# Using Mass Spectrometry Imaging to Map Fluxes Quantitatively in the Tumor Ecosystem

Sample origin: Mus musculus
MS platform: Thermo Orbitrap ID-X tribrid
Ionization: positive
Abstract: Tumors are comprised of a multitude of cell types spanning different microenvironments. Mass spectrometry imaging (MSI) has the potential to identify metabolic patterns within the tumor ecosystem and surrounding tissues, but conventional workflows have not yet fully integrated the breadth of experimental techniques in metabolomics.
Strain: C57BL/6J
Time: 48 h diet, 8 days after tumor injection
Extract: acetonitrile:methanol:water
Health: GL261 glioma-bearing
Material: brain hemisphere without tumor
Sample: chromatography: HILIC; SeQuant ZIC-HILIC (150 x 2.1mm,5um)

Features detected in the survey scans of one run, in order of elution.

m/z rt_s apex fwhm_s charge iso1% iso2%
121.086 237 1.8e4 32 - - -
316.102 237 1.4e4 19 - - -
651.566 237 1.4e4 6 - - -
158.154 237 1.4e4 30 - - -
100.076 237 1.1e4 26 - - -
153.041 237 9.5e3 9 - - -
334.113 237 9.1e3 13 - - -
80.045 237 8.3e3 19 - - -
469.938 237 8.0e3 34 - - -
113.071 237 7.6e3 11 - - -
163.133 237 6.7e3 11 - - -
87.100 237 6.6e3 8 - - -
204.114 239 4.3e4 18 - - -
130.159 239 2.6e4 30 - - -
121.040 239 1.1e4 19 - - -
352.123 239 7.5e3 17 - - -
145.049 241 6.2e4 13 - - -
119.088 241 6.0e4 13 - - -
85.027 241 3.6e4 15 - - -
204.112 241 2.5e4 18 - - -
107.060 241 9.0e3 11 - - -
214.099 241 8.7e3 13 - - -
119.083 243 2.4e4 13 - - -
204.108 243 1.2e4 15 - - -
118.092 243 9.4e3 13 - - -
137.038 243 9.0e3 13 - - -
118.079 243 8.5e3 9 - - -
90.021 243 8.3e3 29 - - -
119.035 245 5.5e4 7 - - -
144.102 245 4.7e4 17 - - -
148.060 245 1.1e4 18 - - -
158.044 245 8.1e3 9 - - -
75.010 245 6.8e3 37 - - -
110.035 246 6.9e4 7 - - -
190.107 246 4.2e4 37 - - -
93.040 246 3.1e4 79 - - -
80.049 246 3.1e4 16 - - -
480.176 246 2.1e4 16 - - -
137.056 246 1.5e4 7 - - -
213.123 246 1.3e4 16 - - -
213.095 246 1.1e4 31 - - -
98.984 246 1.1e4 7 - - -
145.133 246 1.1e4 69 - - -
195.123 246 1.1e4 33 - - -
108.068 246 8.1e3 22 - - -
111.092 246 7.0e3 16 - - -
173.477 248 6.3e4 18 - - -
270.084 248 2.2e4 11 - - -
94.040 248 1.9e4 7 - - -
186.112 248 1.3e4 14 - - -
130.086 248 1.1e4 20 - - -
123.100 248 1.1e4 31 - - -
130.050 250 6.9e4 7 - - -
327.141 250 5.8e4 14 - - -
137.041 250 5.4e4 13 - - -
138.091 250 2.0e4 18 - - -
641.141 250 1.6e4 7 - - -
139.097 250 1.2e4 5 - - -
175.071 252 6.6e4 7 - - -
102.128 252 4.6e4 13 - - -
158.045 252 4.2e4 7 - - -
307.044 252 3.5e4 16 - - -
127.073 252 3.3e4 13 - - -
269.081 252 2.8e4 16 - - -
430.157 252 1.7e4 9 - - -
373.062 252 1.3e4 7 - - -
133.063 252 1.1e4 26 - - -
365.316 252 8.9e3 9 - - -
84.044 254 4.5e4 11 - - -
116.071 254 2.8e4 13 - - -
197.053 254 2.3e4 9 - - -
372.151 254 1.6e4 18 - - -
439.193 254 9.3e3 11 - - -
82.048 254 6.1e3 13 - - -
126.055 254 5.7e3 15 - - -
147.076 255 1.4e4 11 - - -
218.139 255 1.3e4 17 - - -
550.629 255 6.7e3 36 - - -
89.060 255 5.9e3 7 - - -
338.050 257 5.2e4 7 - - -
713.067 257 4.6e4 7 - - -
711.070 257 4.3e4 7 - - -
340.047 257 3.7e4 11 - - -
715.064 257 3.6e4 7 - - -
177.043 257 3.0e4 9 - - -
285.047 257 2.7e4 7 - - -
336.053 257 2.4e4 7 - - -
152.054 257 2.1e4 21 - - -
717.061 257 2.1e4 7 - - -
400.182 257 1.7e4 22 - - -
709.073 257 1.7e4 11 - - -
283.050 257 1.6e4 7 - - -
287.044 257 1.5e4 7 - - -
90.055 257 4.4e3 9 - - -
74.096 257 4.3e3 7 - - -
94.065 257 3.4e3 15 - - -
102.128 259 5.6e4 7 - - -
130.159 259 1.7e4 13 - - -
342.044 259 1.6e4 9 - - -
69.070 259 1.4e4 7 - - -
164.092 259 1.3e4 17 - - -
106.053 259 1.3e4 17 - - -
261.144 259 1.2e4 19 - - -
133.063 259 1.2e4 17 - - -
179.048 259 1.2e4 9 - - -
90.091 259 1.1e4 20 - - -
93.045 259 1.0e4 29 - - -
139.098 259 9.7e3 9 - - -
200.103 259 9.6e3 9 - - -
218.113 259 9.3e3 11 - - -
192.050 259 8.8e3 7 - - -
666.586 259 7.0e3 23 - - -
289.041 259 6.4e3 7 - - -
113.034 259 6.0e3 6 - - -
116.037 259 5.8e3 15 - - -
199.063 259 3.1e3 11 - - -
154.061 259 2.7e3 15 - - -
105.045 261 4.7e4 69 - - -
190.107 261 4.0e4 46 - - -
116.143 261 1.9e4 19 - - -
114.091 261 1.6e4 11 - - -
132.056 261 1.5e4 25 - - -
88.112 261 1.4e4 11 - - -
213.123 261 1.2e4 40 - - -
295.129 261 1.1e4 13 - - -
731.606 261 1.1e4 40 1 46 -
207.098 261 1.0e4 9 - - -
372.036 261 1.0e4 9 - - -
83.060 261 9.8e3 17 - - -
103.075 261 8.7e3 8 - - -
836.544 261 8.4e3 19 - - -
123.080 261 7.9e3 20 - - -
89.060 261 6.5e3 19 - - -
762.595 261 6.0e3 21 - - -
129.066 261 5.5e3 9 - - -
171.149 261 5.4e3 44 - - -
370.233 261 5.2e3 9 - - -
768.553 261 5.1e3 25 - - -
776.559 261 4.9e3 8 - - -
231.047 261 3.7e3 33 - - -
808.584 261 3.6e3 21 - - -
214.253 261 3.6e3 61 - - -
126.066 261 3.6e3 17 - - -
128.082 261 2.7e3 11 - - -
774.543 261 2.4e3 13 - - -
220.082 263 1.1e4 25 - - -
121.966 263 1.0e4 9 - - -
102.055 263 1.0e4 17 - - -
86.060 263 8.9e3 15 - - -
212.104 263 8.6e3 13 - - -
227.114 263 6.6e3 13 - - -
401.250 263 5.5e3 13 - - -
90.021 263 5.3e3 11 - - -
189.087 263 4.5e3 36 - - -
87.044 263 4.4e3 15 - - -
120.065 263 2.8e3 25 - - -
97.076 263 2.7e3 36 - - -
138.053 265 4.5e4 13 - - -
176.128 265 2.0e4 8 - - -
388.129 265 1.3e4 11 - - -
119.016 265 1.0e4 10 - - -
145.133 265 9.5e3 12 - - -
183.043 265 7.9e3 10 - - -
211.980 265 6.9e3 10 - - -
282.083 265 6.6e3 11 - - -
85.028 265 5.9e3 10 - - -
103.131 265 4.5e3 29 - - -
192.050 265 4.5e3 23 - - -
758.569 265 4.4e3 17 - - -
206.154 265 4.4e3 23 - - -
307.096 265 3.9e3 10 - - -
226.107 265 3.6e3 15 - - -
79.041 267 3.4e4 11 - - -
138.091 267 2.1e4 32 - - -
74.096 267 7.6e3 46 - - -
186.076 267 7.0e3 10 - - -
199.180 267 5.8e3 15 - - -
252.109 267 5.3e3 13 - - -
144.065 267 5.1e3 15 - - -
90.055 267 5.1e3 12 - - -
431.250 267 4.7e3 13 - - -
151.055 267 4.6e3 12 - - -
235.080 267 4.2e3 8 - - -
748.527 267 3.8e3 36 - - -
213.978 267 3.7e3 10 - - -
168.065 267 3.7e3 19 - - -
78.009 267 3.4e3 13 - - -
74.060 267 3.1e3 17 - - -
115.069 267 3.1e3 11 - - -
534.860 267 2.9e3 12 - - -
101.060 267 2.3e3 11 - - -
104.052 269 4.6e4 13 - - -
104.037 269 3.9e4 70 - - -
80.049 269 3.8e4 65 - - -
87.026 269 1.3e4 10 - - -
123.964 269 1.2e4 15 - - -
228.036 269 7.9e3 8 - - -
107.060 269 6.5e3 10 - - -
96.044 269 5.8e3 10 - - -
118.123 269 5.6e3 28 - - -
